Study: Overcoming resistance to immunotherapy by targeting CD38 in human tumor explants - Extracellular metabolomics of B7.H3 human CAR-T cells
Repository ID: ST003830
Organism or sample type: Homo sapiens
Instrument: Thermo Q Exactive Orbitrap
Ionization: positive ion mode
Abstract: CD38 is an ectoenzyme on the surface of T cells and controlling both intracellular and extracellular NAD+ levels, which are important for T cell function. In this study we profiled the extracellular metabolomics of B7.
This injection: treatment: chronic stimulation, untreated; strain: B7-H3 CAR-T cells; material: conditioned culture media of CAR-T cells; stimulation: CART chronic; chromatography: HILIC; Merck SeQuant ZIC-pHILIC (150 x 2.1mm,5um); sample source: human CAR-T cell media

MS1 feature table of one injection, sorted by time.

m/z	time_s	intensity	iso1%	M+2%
116.071	230	1.2e6	-	-
266.066	230	8.6e5	-	-
170.142	230	6.1e5	-	-
126.103	230	5.4e5	-	-
230.139	230	5.0e5	-	-
434.137	230	4.7e5	-	-
204.033	230	4.0e5	-	-
127.050	231	3.5e6	-	-
124.039	231	1.5e6	-	-
209.102	231	1.4e6	-	-
286.092	231	1.1e6	-	-
216.087	231	5.6e5	-	-
235.137	232	7.3e5	-	-
220.082	232	4.9e5	-	-
73.076	235	1.7e6	-	-
343.064	235	1.2e6	27	-
98.071	235	1.1e6	-	-
81.045	235	8.7e5	-	-
218.103	235	3.7e5	-	-
186.076	236	3.3e6	10	-
213.087	236	2.3e6	-	-
196.064	236	1.3e6	-	-
338.105	236	1.3e6	-	-
335.123	236	9.7e5	-	-
151.080	236	5.4e5	-	-
196.060	236	5.0e5	-	-
152.082	236	4.4e5	-	-
346.150	236	4.3e5	-	-
310.113	237	8.0e5	-	-
410.138	237	7.4e5	-	-
232.118	237	6.0e5	-	-
170.093	237	5.9e5	-	-
297.054	237	4.8e5	-	-
214.108	237	3.4e5	-	-
172.052	238	2.4e6	-	-
141.066	238	9.5e5	-	-
222.080	238	7.3e5	-	-
280.062	238	7.1e5	-	-
251.114	238	3.6e5	-	-
186.113	238	3.4e5	-	-
343.113	239	2.0e6	22	-
381.155	239	1.2e6	-	-
175.083	239	7.9e5	-	-
272.077	239	3.9e5	-	-
224.038	239	3.7e5	-	-
126.055	240	2.9e6	8	-
190.108	240	2.8e6	-	-
215.066	240	1.9e6	-	-
197.129	240	1.8e6	15	-
197.065	240	6.8e5	-	-
250.038	240	5.4e5	-	-
301.041	240	5.1e5	-	-
103.050	240	4.2e5	-	-
365.096	240	3.9e5	-	-
244.129	240	3.6e5	-	-
291.116	240	3.4e5	-	-
216.106	240	3.4e5	-	-
217.082	242	1.2e6	-	-
101.071	242	8.3e5	-	-
180.078	242	7.7e5	-	-
84.044	242	4.4e5	-	-
112.051	243	3.4e6	-	-
402.126	243	8.4e5	-	-
357.088	243	7.3e5	-	-
229.082	243	7.0e5	-	-
158.092	243	5.0e5	-	-
185.038	243	3.8e5	-	-
257.128	244	9.5e5	-	-
194.081	244	9.2e5	-	-
198.057	244	9.0e5	-	-
151.087	244	5.4e5	-	-
252.081	244	4.8e5	-	-
167.093	244	4.1e5	-	-
258.116	244	3.4e5	-	-
112.087	245	2.0e6	-	-
172.067	245	1.6e6	-	-
172.071	245	9.7e5	-	-
172.002	245	6.7e5	-	-
172.075	245	4.8e5	-	-
152.093	245	4.7e5	-	-
226.119	245	4.6e5	-	-
268.129	245	4.3e5	-	-
216.068	245	4.2e5	-	-
149.082	245	3.9e5	-	-
118.086	246	3.7e6	-	-
74.060	246	2.9e6	-	-
172.068	246	2.1e6	-	-
173.058	246	1.4e6	-	-
172.121	246	7.2e5	-	-
140.071	246	6.2e5	-	-
172.073	246	5.2e5	-	-
253.111	246	5.1e5	-	-
172.079	246	5.1e5	-	-
257.113	247	2.7e6	-	-
162.076	247	2.1e6	-	-
245.113	247	1.4e6	-	-
158.081	247	1.2e6	-	-
230.066	247	4.2e5	-	-
186.160	247	4.0e5	-	-
162.113	247	3.9e5	-	-
257.059	247	3.5e5	-	-
180.093	248	5.9e5	-	-
481.212	250	2.0e6	-	-
141.102	250	5.5e5	-	-
181.084	250	4.8e5	-	-
138.049	250	4.7e5	-	-
319.114	250	3.8e5	-	-
187.144	250	3.7e5	-	-
240.142	250	3.6e5	-	-
114.091	251	2.7e6	5	-
172.054	251	1.3e6	-	-
217.104	251	6.5e5	-	-
140.107	251	5.0e5	-	-
179.093	252	8.7e5	-	-
128.082	252	6.5e5	-	-
254.064	252	3.5e5	-	-
264.144	252	3.4e5	-	-
258.108	253	3.2e6	10	-
147.088	253	8.3e5	-	-
271.113	253	5.5e5	-	-
206.083	253	5.1e5	-	-
610.217	253	3.4e5	-	-
284.060	254	1.2e6	-	-
224.012	254	1.2e6	-	-
490.176	254	9.7e5	-	-
386.146	254	9.0e5	-	-
214.091	254	8.9e5	-	-
482.215	254	7.3e5	-	-
307.026	254	4.9e5	-	-
445.126	254	4.4e5	-	-
472.110	254	3.8e5	-	-
182.081	254	3.7e5	-	-
302.071	255	2.1e6	-	-
368.135	255	1.0e6	-	-
203.052	255	9.0e5	-	-
490.121	255	5.1e5	-	-
283.064	255	4.9e5	-	-
224.093	255	4.4e5	-	-
301.075	255	4.3e5	-	-
113.054	255	4.2e5	-	-
367.139	255	3.8e5	-	-
134.118	257	9.6e5	-	-
158.118	257	9.0e5	-	-
440.149	258	9.9e5	-	-
130.050	260	2.4e6	-	-
204.087	260	1.7e6	-	-
222.087	260	1.5e6	-	-
227.103	260	1.4e6	-	-
184.108	260	4.5e5	-	-
155.082	261	3.4e6	9	-
250.092	261	1.9e6	13	-
120.066	261	1.9e6	-	-
228.087	261	1.1e6	-	-
532.197	261	1.0e6	31	-
73.076	261	8.8e5	-	-
100.076	261	8.3e5	-	-
98.071	261	8.0e5	-	-
136.062	261	7.7e5	-	-
408.167	261	6.1e5	-	-
161.046	261	6.0e5	-	-
271.093	261	5.9e5	-	-
312.105	261	5.7e5	-	-
258.098	261	5.6e5	-	-
181.069	261	5.5e5	-	-
144.079	261	4.7e5	-	-
484.211	261	4.5e5	-	-
221.092	261	4.0e5	-	-
244.118	261	3.8e5	-	-
290.087	261	3.8e5	-	-
83.060	262	3.6e6	-	-
291.127	262	2.6e6	12	-
186.076	262	2.3e6	-	-
303.071	262	7.0e5	-	-
160.097	262	5.6e5	-	-
412.116	262	5.0e5	-	-
189.069	262	3.5e5	-	-
157.050	263	1.8e6	11	-
230.113	263	1.1e6	-	-
139.039	263	8.6e5	-	-
142.050	263	8.0e5	-	-
393.069	263	4.4e5	-	-
491.178	263	3.5e5	-	-
202.108	265	2.4e6	-	-
353.134	265	1.4e6	-	-
324.092	265	1.4e6	-	-
217.064	265	9.0e5	-	-
353.146	265	8.5e5	-	-
407.183	265	4.6e5	-	-
175.080	265	4.2e5	-	-
215.049	265	3.9e5	-	-
176.038	265	3.6e5	-	-
178.053	265	3.6e5	-	-
354.143	265	3.4e5	-	-
727.208	266	2.7e6	-	-
597.205	266	2.5e6	34	-
134.027	266	2.2e6	-	-
305.124	266	1.8e6	-	-
184.097	266	1.2e6	-	-
377.094	266	1.1e6	-	-
252.090	266	9.5e5	-	-
